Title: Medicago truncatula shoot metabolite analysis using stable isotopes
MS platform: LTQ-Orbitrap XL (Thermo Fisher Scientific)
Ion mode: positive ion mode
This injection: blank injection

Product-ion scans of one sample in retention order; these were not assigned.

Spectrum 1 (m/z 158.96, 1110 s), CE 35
peak	mz	Abundance
1	147.12	637
2	138.05	486
3	130.92	446
4	128.96	859
5	117.93	1304
6	117.00	762
7	115.00	1592
8	112.96	443
9	107.03	521
10	96.92	10000
11	91.00	1549
12	76.97	483

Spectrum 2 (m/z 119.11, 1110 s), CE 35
peak	mz	Abundance
1	118.87	4351
2	116.28	1522
3	110.09	5557
4	108.09	477
5	107.39	7568
6	101.02	641
7	99.85	473
8	98.57	10000
9	97.77	2722
10	91.12	2150
11	87.98	474
12	69.08	6763
13	60.05	1338

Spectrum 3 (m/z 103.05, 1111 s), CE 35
peak	mz	Abundance
1	90.69	6694
2	81.79	10000
3	59.86	6851

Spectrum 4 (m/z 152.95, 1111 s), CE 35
peak	mz	Abundance
1	141.96	418
2	141.17	1006
3	135.14	10000
4	134.16	647
5	132.32	1277
6	129.87	497
7	126.92	538
8	125.96	1058
9	125.17	2686
10	111.97	7876
11	111.09	3716
12	110.24	1196
13	109.06	3130
14	107.05	2333
15	97.03	865
16	95.09	2449
17	92.98	1937
18	83.01	673

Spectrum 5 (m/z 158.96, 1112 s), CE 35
peak	mz	Abundance
1	137.91	484
2	128.95	1035
3	117.95	1339
4	116.98	939
5	114.87	2040
6	113.02	403
7	107.02	412
8	96.94	10000
9	90.95	1277
10	76.92	647

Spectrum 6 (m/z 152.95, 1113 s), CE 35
peak	mz	Abundance
1	152.84	430
2	143.62	525
3	141.18	1820
4	136.08	781
5	135.01	10000
6	132.33	739
7	125.95	2164
8	125.08	3193
9	123.23	582
10	111.99	6538
11	111.03	3230
12	109.05	3196
13	107.07	1858
14	97.13	870
15	95.07	2510
16	93.08	1265
17	80.97	589

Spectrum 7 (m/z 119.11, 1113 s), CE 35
peak	mz	Abundance
1	118.92	1809
2	116.22	818
3	112.17	409
4	109.88	6377
5	107.26	7769
6	100.25	427
7	99.21	986
8	98.43	10000
9	91.05	2920
10	86.96	814
11	77.94	472
12	76.88	422
13	68.97	7144
14	60.04	2612

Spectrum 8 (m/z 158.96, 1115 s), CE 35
peak	mz	Abundance
1	147.25	574
2	128.95	794
3	117.87	1273
4	116.97	791
5	114.99	2068
6	112.93	450
7	107.02	526
8	96.90	10000
9	90.97	1448
10	76.91	685

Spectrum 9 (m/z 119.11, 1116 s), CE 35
peak	mz	Abundance
1	118.86	4150
2	116.40	953
3	110.09	7344
4	108.11	504
5	107.34	7769
6	103.24	426
7	100.95	462
8	99.10	1162
9	98.39	10000
10	97.17	415
11	90.95	4172
12	69.05	4617
13	59.99	1343

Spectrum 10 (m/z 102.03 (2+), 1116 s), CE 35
peak	mz	Abundance
1	90.78	6514
2	81.81	10000
3	59.89	6895

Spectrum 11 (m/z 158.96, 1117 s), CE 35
peak	mz	Abundance
1	146.52	782
2	138.32	502
3	137.43	714
4	128.97	443
5	117.89	532
6	116.96	10000
7	114.97	840
8	106.91	4995
9	96.91	4304
10	90.95	617

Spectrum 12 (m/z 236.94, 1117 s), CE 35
peak	mz	Abundance
1	236.85	3201
2	222.24	1844
3	221.18	1183
4	218.96	10000
5	213.88	1750
6	208.24	571
7	196.04	5063
8	195.32	665
9	87.11	627
10	86.02	961

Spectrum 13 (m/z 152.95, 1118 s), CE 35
peak	mz	Abundance
1	143.50	1376
2	141.16	1964
3	135.07	10000
4	134.15	750
5	132.16	1489
6	129.84	1105
7	126.05	1715
8	125.20	3843
9	124.25	665
10	111.95	8013
11	111.08	4424
12	110.30	717
13	109.12	3313
14	107.12	1719
15	96.87	1310
16	94.97	3262
17	94.36	767
18	93.07	1536

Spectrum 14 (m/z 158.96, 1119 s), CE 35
peak	mz	Abundance
1	146.36	651
2	137.60	830
3	117.91	446
4	116.95	10000
5	114.92	783
6	107.03	5112
7	96.94	3354
8	91.03	645

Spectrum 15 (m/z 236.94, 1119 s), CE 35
peak	mz	Abundance
1	236.86	2729
2	222.24	1423
3	221.09	1276
4	218.98	10000
5	213.90	1287
6	209.14	413
7	208.20	712
8	195.95	5205
9	195.14	463
10	180.25	416
11	179.20	622
12	177.15	488
13	87.12	804
14	86.04	1111

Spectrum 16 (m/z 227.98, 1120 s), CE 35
peak	mz	Abundance
1	211.11	509
2	210.22	2426
3	209.21	10000
4	186.91	4624
5	96.05	2244

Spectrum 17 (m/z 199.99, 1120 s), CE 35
peak	mz	Abundance
1	181.98	1526
2	176.88	588
3	158.92	10000
4	100.02	1144
5	74.01	2761

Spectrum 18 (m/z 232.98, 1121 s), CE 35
peak	mz	Abundance
1	218.09	1300
2	215.22	1577
3	209.84	2438
4	194.96	476
5	191.87	10000
6	187.05	950
7	177.14	454
8	175.16	496
9	174.16	2042
10	171.20	448
11	153.11	853

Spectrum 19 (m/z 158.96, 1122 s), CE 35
peak	mz	Abundance
1	146.90	438
2	138.21	803
3	131.14	485
4	128.92	934
5	117.93	1392
6	116.91	832
7	115.04	1908
8	114.21	450
9	112.93	535
10	107.07	608
11	96.90	10000
12	90.92	1548
13	76.90	556

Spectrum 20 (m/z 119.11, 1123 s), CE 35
peak	mz	Abundance
1	118.97	1689
2	116.33	611
3	114.12	930
4	110.00	4263
5	108.13	788
6	107.31	6548
7	101.03	886
8	99.11	934
9	98.42	10000
10	96.73	460
11	91.02	2896
12	88.04	605
13	87.15	518
14	69.03	5161
15	60.02	1248

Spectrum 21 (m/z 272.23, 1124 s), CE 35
peak	mz	Abundance
1	231.13	647
2	227.27	10000

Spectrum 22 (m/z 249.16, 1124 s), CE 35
peak	mz	Abundance
1	249.11	1959
2	235.13	2461
3	234.36	4121
4	232.09	1392
5	231.06	10000
6	221.18	4424
7	220.32	1982
8	213.30	1312
9	208.12	2148
10	207.10	2017
11	205.01	1266
12	202.99	4426
13	191.27	1484
14	177.24	1014
15	175.11	1664
16	173.12	5049
17	169.06	1201
18	115.07	2051

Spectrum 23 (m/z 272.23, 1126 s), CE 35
peak	mz	Abundance
1	227.22	10000

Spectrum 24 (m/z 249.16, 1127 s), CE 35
peak	mz	Abundance
1	249.32	3662
2	235.25	3381
3	234.30	5093
4	231.19	10000
5	221.17	2266
6	208.11	1357
7	207.17	2194
8	205.17	2352
9	204.39	1030
10	203.04	2878
11	198.91	1714
12	193.16	1093
13	189.21	1100
14	173.03	7744
15	161.08	1512
16	149.07	1115
17	115.01	2747
18	86.06	939

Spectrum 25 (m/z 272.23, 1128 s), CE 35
peak	mz	Abundance
1	227.21	10000

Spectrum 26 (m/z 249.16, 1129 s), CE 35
peak	mz	Abundance
1	249.07	5947
2	240.12	984
3	235.22	3264
4	234.19	4236
5	231.13	10000
6	221.04	1875
7	220.33	1539
8	213.28	1737
9	208.01	1743
10	207.28	1323
11	203.21	7773
12	191.22	1099
13	189.22	851
14	185.28	816
15	173.05	6152
16	161.06	940
17	124.21	921
18	115.00	919

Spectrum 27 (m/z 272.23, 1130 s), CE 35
peak	mz	Abundance
1	227.23	10000

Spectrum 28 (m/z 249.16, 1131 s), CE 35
peak	mz	Abundance
1	249.10	2053
2	235.19	5288
3	234.07	5698
4	231.16	10000
5	222.31	2085
6	221.31	952
7	220.46	2754
8	213.31	1606
9	207.20	1771
10	203.26	3433
11	199.23	1682
12	173.20	8599
13	167.38	1041
14	161.18	1562
15	151.34	1072
16	147.15	1246
17	116.97	1544
18	115.05	2051

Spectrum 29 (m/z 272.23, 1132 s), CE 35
peak	mz	Abundance
1	231.03	620
2	227.25	10000

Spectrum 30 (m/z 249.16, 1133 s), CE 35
peak	mz	Abundance
1	249.23	2152
2	235.24	2225
3	234.21	3972
4	232.25	995
5	231.10	10000
6	221.32	1780
7	220.49	1072
8	208.08	1798
9	207.16	1604
10	203.19	2588
11	193.20	1039
12	189.18	1416
13	175.26	1074
14	173.06	7441
15	133.02	938
16	124.09	973
17	117.08	957
18	115.01	1924
